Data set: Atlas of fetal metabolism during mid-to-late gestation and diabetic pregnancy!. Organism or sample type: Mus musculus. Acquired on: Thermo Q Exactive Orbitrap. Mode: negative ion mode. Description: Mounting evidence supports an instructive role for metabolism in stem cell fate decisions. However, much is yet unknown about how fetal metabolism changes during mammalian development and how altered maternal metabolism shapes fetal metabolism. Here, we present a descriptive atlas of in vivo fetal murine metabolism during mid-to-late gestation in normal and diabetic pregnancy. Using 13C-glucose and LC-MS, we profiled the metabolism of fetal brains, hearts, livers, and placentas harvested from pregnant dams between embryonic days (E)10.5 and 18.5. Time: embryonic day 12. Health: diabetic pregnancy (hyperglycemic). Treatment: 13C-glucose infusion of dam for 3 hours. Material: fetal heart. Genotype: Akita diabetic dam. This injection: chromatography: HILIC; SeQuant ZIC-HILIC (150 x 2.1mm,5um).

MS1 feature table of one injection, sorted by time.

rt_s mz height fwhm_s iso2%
359 114.050 3.3e4 19 -
359 166.017 3.2e4 32 -
359 241.093 2.8e4 26 -
359 239.003 2.7e4 45 -
359 334.990 2.4e4 13 -
359 180.534 2.1e4 16 -
359 178.053 2.1e4 19 -
359 341.218 2.1e4 16 -
359 220.006 1.9e4 13 -
359 216.087 1.7e4 32 -
359 258.182 1.7e4 48 -
359 114.060 1.6e4 13 -
359 163.039 1.5e4 26 -
359 289.140 1.3e4 16 -
363 137.985 9.8e4 20 -
363 295.083 6.9e4 26 -
363 167.012 5.1e4 19 -
363 182.898 4.3e4 36 -
363 252.065 3.0e4 19 -
363 290.087 2.6e4 19 -
363 166.047 2.2e4 36 -
363 132.065 2.1e4 26 -
363 144.065 2.1e4 58 -
363 114.022 2.0e4 22 -
363 162.039 1.9e4 32 -
363 169.049 1.6e4 29 -
366 341.171 1.7e5 17 -
366 363.153 6.4e4 17 -
366 159.076 4.8e4 23 -
366 211.038 4.8e4 23 -
366 552.258 3.3e4 13 -
366 205.070 3.3e4 26 -
366 203.091 3.2e4 26 -
366 243.027 2.6e4 20 -
366 360.142 2.4e4 13 -
366 304.080 2.3e4 13 -
366 88.003 2.2e4 125 -
366 232.093 2.1e4 39 -
366 294.087 1.8e4 17 -
366 160.024 1.7e4 87 -
366 156.077 1.4e4 13 -
366 193.034 1.4e4 32 -
366 263.077 1.4e4 23 -
366 127.050 1.3e4 55 -
366 155.992 1.3e4 13 -
369 362.102 1.5e5 23 -
369 245.113 7.2e4 36 -
369 199.108 4.0e4 20 -
369 159.040 3.9e4 17 -
369 175.071 3.9e4 51 -
369 502.275 3.7e4 13 -
369 141.066 2.7e4 23 -
369 339.191 2.6e4 16 -
369 174.076 2.4e4 45 -
369 224.055 2.2e4 19 -
369 325.143 2.0e4 29 -
369 139.036 1.9e4 19 -
369 76.011 1.2e4 23 -
372 111.018 1.4e5 26 -
372 290.068 6.1e4 23 -
372 120.065 5.5e4 23 -
372 224.998 4.7e4 26 -
372 264.089 3.1e4 13 -
372 97.026 2.5e4 23 -
372 195.074 2.4e4 16 -
372 106.040 2.4e4 16 -
372 161.055 1.7e4 23 -
372 206.988 1.2e4 13 -
372 231.086 1.1e4 39 -
376 327.158 1.8e5 23 -
376 73.028 1.7e5 29 -
376 141.015 1.7e5 23 -
376 181.028 1.6e5 32 -
376 99.044 1.4e5 26 -
376 135.048 1.3e5 13 -
376 135.023 1.3e5 36 -
376 185.005 1.2e5 23 -
376 225.037 1.1e5 19 -
376 203.103 1.1e5 23 -
376 160.096 1.1e5 23 -
376 383.202 1.0e5 19 -
376 544.307 8.8e4 19 -
376 83.012 5.8e4 26 -
376 178.107 5.2e4 23 -
376 381.223 5.2e4 19 -
376 204.087 4.3e4 23 -
376 542.328 4.3e4 16 -
376 206.102 3.9e4 23 -
376 383.113 3.7e4 16 -
376 365.192 3.0e4 13 -
376 488.263 2.8e4 16 -
376 304.100 2.8e4 23 -
376 344.132 2.5e4 13 -
376 334.197 2.5e4 13 -
376 356.119 2.0e4 23 -
376 294.118 1.6e4 19 -
376 174.991 1.6e4 13 -
376 258.074 1.3e4 16 -
379 158.117 1.9e5 23 -
379 146.023 9.4e4 36 -
379 134.987 8.1e4 13 -
379 135.069 7.0e4 13 -
379 157.010 5.4e4 16 -
379 259.043 4.5e4 13 -
379 349.160 2.6e4 13 -
379 101.034 2.3e4 19 -
379 227.103 2.3e4 93 -
379 166.065 2.2e4 253 -
379 222.134 2.1e4 19 -
379 219.011 1.9e4 13 -
379 224.082 1.7e4 203 -
379 144.102 1.6e4 16 -
379 192.087 1.6e4 20 -
379 312.111 1.5e4 13 -
379 532.289 1.5e4 13 -
379 217.107 1.1e4 16 -
382 293.048 1.9e5 16 -
382 321.112 1.3e5 23 -
382 296.134 1.2e5 20 -
382 211.000 8.7e4 20 -
382 406.147 4.8e4 20 -
382 318.102 4.8e4 20 -
382 267.024 3.6e4 13 -
382 185.075 2.5e4 23 -
382 358.126 2.4e4 26 -
382 372.114 2.3e4 16 -
382 320.109 1.7e4 13 -
385 303.057 1.3e5 16 -
385 278.056 1.1e5 16 -
385 158.982 7.3e4 13 -
385 135.039 6.3e4 29 -
385 346.117 6.0e4 23 -
385 140.918 3.8e4 19 -
385 142.916 3.6e4 19 -
385 313.022 3.2e4 13 -
389 205.037 1.9e5 23 -
389 323.078 1.5e5 23 -
389 406.128 1.1e5 26 -
389 135.071 8.5e4 33 -
389 80.915 5.9e4 29 -
389 135.050 5.9e4 26 -
389 329.098 4.9e4 19 -
389 78.917 4.8e4 32 -
389 207.028 4.0e4 45 -
389 194.984 3.8e4 13 -
389 322.082 3.6e4 16 -
389 456.130 2.9e4 19 -
389 205.538 2.2e4 13 -
389 110.974 1.7e4 23 -
389 135.015 1.6e4 33 -
389 169.052 1.5e4 16 -
392 218.042 1.6e5 38 -
392 411.081 1.5e5 23 -
392 223.049 1.4e5 42 -
392 192.987 1.1e5 19 -
392 206.008 7.9e4 48 -
392 260.980 6.6e4 19 -
392 272.054 5.7e4 23 -
392 258.982 5.6e4 19 -
392 303.001 5.4e4 20 -
392 254.032 5.4e4 13 -
392 132.866 5.3e4 57 -
392 220.039 5.3e4 42 -
392 327.056 5.0e4 19 -
392 226.995 4.6e4 29 -
392 134.863 3.6e4 38 -
392 191.066 3.6e4 23 -
392 96.978 3.3e4 16 -
392 256.030 3.1e4 13 -
392 127.025 2.8e4 16 -
392 226.038 2.6e4 23 -
392 220.937 2.5e4 13 -
392 74.960 2.3e4 20 -
392 98.955 2.1e4 13 -
392 129.002 2.0e4 13 -
392 94.992 1.9e4 125 -
392 118.950 1.5e4 16 -
392 166.021 1.4e4 29 -
395 92.927 1.5e5 23 -
395 320.091 1.4e5 23 29
395 94.924 1.2e5 23 -
395 282.119 9.3e4 26 -
395 304.015 9.3e4 19 -
395 196.064 8.6e4 26 -
395 139.983 6.5e4 29 -
395 306.012 5.8e4 23 -
395 160.841 4.7e4 13 -
395 96.979 4.1e4 19 -
395 162.838 4.1e4 13 -
395 150.885 3.7e4 13 -
395 96.972 3.6e4 23 -
395 170.056 3.3e4 45 -
395 371.082 3.3e4 23 -
395 152.882 3.2e4 13 -
395 96.971 3.1e4 26 -
395 218.940 3.1e4 20 -
395 96.921 2.5e4 16 -
395 211.082 2.5e4 23 -
395 330.060 2.3e4 23 -
399 195.810 1.9e5 23 -
399 199.804 1.1e5 32 -
399 317.108 1.1e5 23 -
399 325.094 9.0e4 16 -
399 416.140 4.9e4 19 -
399 323.128 4.2e4 16 -
399 96.958 4.0e4 26 -
399 285.535 3.8e4 19 -
399 331.114 2.8e4 16 -
399 96.965 2.7e4 16 -
399 363.970 2.6e4 13 -
399 422.160 2.5e4 13 -
399 182.895 2.2e4 20 -
399 273.101 2.1e4 13 -
399 131.053 2.0e4 13 -
399 457.144 1.9e4 16 -
399 228.993 1.6e4 13 -
402 572.078 1.7e5 23 -
402 252.099 1.6e5 19 -
402 286.069 1.5e5 19 -
402 285.120 1.4e5 23 -
402 338.061 1.0e5 19 37
402 162.067 9.0e4 23 -
402 316.079 8.3e4 19 -
402 326.064 8.1e4 16 -
402 259.123 7.5e4 19 -
402 292.089 7.4e4 19 -
402 289.079 7.4e4 19 -
402 260.997 6.5e4 16 -
402 262.995 6.3e4 19 -
402 472.129 5.9e4 16 -
402 373.098 5.8e4 19 -
402 132.056 5.4e4 19 -
402 287.073 5.1e4 19 -
402 224.012 4.8e4 29 -
402 344.082 4.5e4 13 -
402 288.066 4.3e4 16 -
402 288.076 4.2e4 19 -
402 99.007 3.7e4 58 -
402 491.191 3.6e4 16 -
402 324.097 3.3e4 16 -
402 348.113 2.4e4 16 -
402 478.150 2.3e4 13 -
402 460.166 2.3e4 13 -
402 442.120 2.3e4 16 -
402 236.113 2.0e4 13 -
402 226.009 1.8e4 26 -
402 229.071 1.6e4 128 -
402 378.080 1.5e4 16 -
405 290.990 1.2e5 19 -
405 290.088 1.1e5 19 -
405 222.064 9.0e4 19 -
405 320.076 7.3e4 23 -
405 208.934 6.6e4 26 -
405 321.048 4.5e4 19 -
405 371.135 4.3e4 13 -
405 236.077 3.7e4 29 -
405 353.089 3.6e4 32 -
405 186.087 3.2e4 19 -
405 195.029 3.1e4 29 -
405 224.061 2.7e4 16 -
405 214.048 2.6e4 19 -
405 343.087 2.4e4 35 -
405 170.832 2.2e4 19 -
408 250.050 1.9e5 19 -
408 176.008 1.9e5 16 -
408 401.092 1.5e5 22 -
408 250.059 1.2e5 16 -
408 134.893 1.1e5 29 -
408 252.066 1.1e5 16 -
408 288.992 1.1e5 16 -
408 189.087 9.1e4 19 -
408 192.050 9.0e4 19 -
408 184.081 8.5e4 22 -
408 249.046 8.5e4 19 -
408 178.005 6.9e4 13 -
408 244.067 6.3e4 16 -
408 490.176 5.8e4 16 -
408 161.008 5.6e4 78 -
408 118.063 5.3e4 19 -
408 360.086 5.1e4 25 -
408 216.050 4.5e4 22 -
408 254.063 4.3e4 13 -
408 136.890 4.1e4 23 -
408 216.029 3.9e4 22 -
408 118.045 3.8e4 13 -
408 496.196 3.6e4 16 -
408 210.931 3.3e4 23 -
408 195.039 3.0e4 13 -
408 214.995 3.0e4 29 -
408 405.150 2.4e4 16 -
411 251.053 1.4e5 16 -
411 251.063 8.6e4 16 -
411 399.130 6.8e4 22 -
411 306.149 6.8e4 16 -
411 182.992 6.3e4 77 -
411 375.114 6.3e4 22 -
411 189.075 6.3e4 29 -
411 158.042 6.2e4 13 -
411 72.008 5.9e4 25 -
411 245.001 4.2e4 23 -
411 332.137 4.1e4 13 -
411 385.115 3.9e4 13 -
411 447.197 3.1e4 13 -
411 290.126 3.1e4 19 -
411 274.177 2.9e4 13 -
411 253.060 2.8e4 13 -
411 177.039 2.4e4 42 -
414 298.114 1.9e5 16 -
414 181.965 1.6e5 13 -
414 239.076 1.3e5 19 -
414 201.070 1.3e5 22 -
414 411.137 8.6e4 13 -
414 198.060 6.2e4 22 -
414 331.134 6.1e4 13 -
414 256.049 6.0e4 25 -
414 435.135 5.1e4 13 -
414 300.120 4.8e4 19 -
414 302.072 4.7e4 16 -
414 229.082 4.7e4 48 -
414 413.110 4.0e4 16 -
414 376.065 2.9e4 13 -
414 292.103 2.2e4 13 -
414 227.092 1.8e4 19 -
418 521.032 1.9e5 13 -
418 217.039 1.4e5 42 -
418 179.034 1.3e5 28 -
418 231.098 1.1e5 35 -
418 282.051 9.8e4 13 -
418 585.123 8.4e4 9 -
418 272.999 7.7e4 19 -
418 304.134 7.7e4 16 -
418 396.018 7.6e4 25 -
418 312.106 7.2e4 16 -
418 286.977 5.9e4 38 -
418 460.109 5.7e4 9 -
418 427.124 4.8e4 31 -
418 413.133 3.9e4 13 -
418 195.080 3.5e4 28 -
418 369.120 2.3e4 25 -
421 337.090 2.0e5 22 -
421 159.065 1.9e5 28 -
421 155.008 1.6e5 25 -
421 338.094 1.4e5 19 -
421 646.046 9.9e4 16 -
421 896.074 7.9e4 13 -
421 771.061 7.8e4 9 -
421 320.065 5.8e4 22 -
421 397.114 4.9e4 22 -
421 341.103 3.6e4 19 -
421 327.086 3.3e4 19 -
421 182.931 2.6e4 45 -
424 292.072 2.8e4 16 -
427 999.108 1.7e5 19 -
427 250.020 1.2e5 22 -
427 756.152 9.4e4 22 -
427 811.586 7.4e4 19 -
427 309.120 6.0e4 25 -
427 937.600 6.0e4 13 -
427 207.989 5.7e4 31 -
427 149.985 4.3e4 19 -
427 221.066 2.2e4 25 -
430 374.036 1.3e5 28 -
430 631.138 1.2e5 25 -
430 167.996 1.0e5 16 -
430 226.048 8.4e4 22 -
430 881.165 5.9e4 22 -
430 106.979 5.8e4 32 -
430 302.100 5.6e4 16 -
430 81.951 5.2e4 25 -
430 197.974 5.1e4 22 -
430 152.994 4.5e4 16 -
430 128.001 3.8e4 22 -
430 78.957 3.5e4 12 -
430 105.054 3.4e4 278 -
430 184.988 3.3e4 297 -
433 193.013 1.0e5 25 -
433 299.100 9.9e4 22 -
433 175.060 9.4e4 44 -
433 249.063 8.4e4 22 -
433 125.986 6.1e4 25 -
433 270.028 6.1e4 22 -
433 242.079 6.1e4 22 -
433 198.006 4.0e4 38 -
433 318.076 3.9e4 44 -
433 205.070 3.8e4 35 -
433 222.061 3.6e4 32 -
433 230.985 2.7e4 34 -
433 272.044 2.4e4 22 -
436 307.114 1.8e5 53 -
436 309.087 1.5e5 28 -
436 211.081 1.0e5 25 -
436 182.937 9.5e4 83 -
436 140.070 8.5e4 81 -
436 180.029 8.5e4 31 -
436 330.076 8.0e4 38 -
436 438.148 7.0e4 32 -
436 387.164 6.1e4 16 -
436 402.163 5.0e4 19 -
436 404.112 4.8e4 22 -
436 88.030 4.6e4 16 -
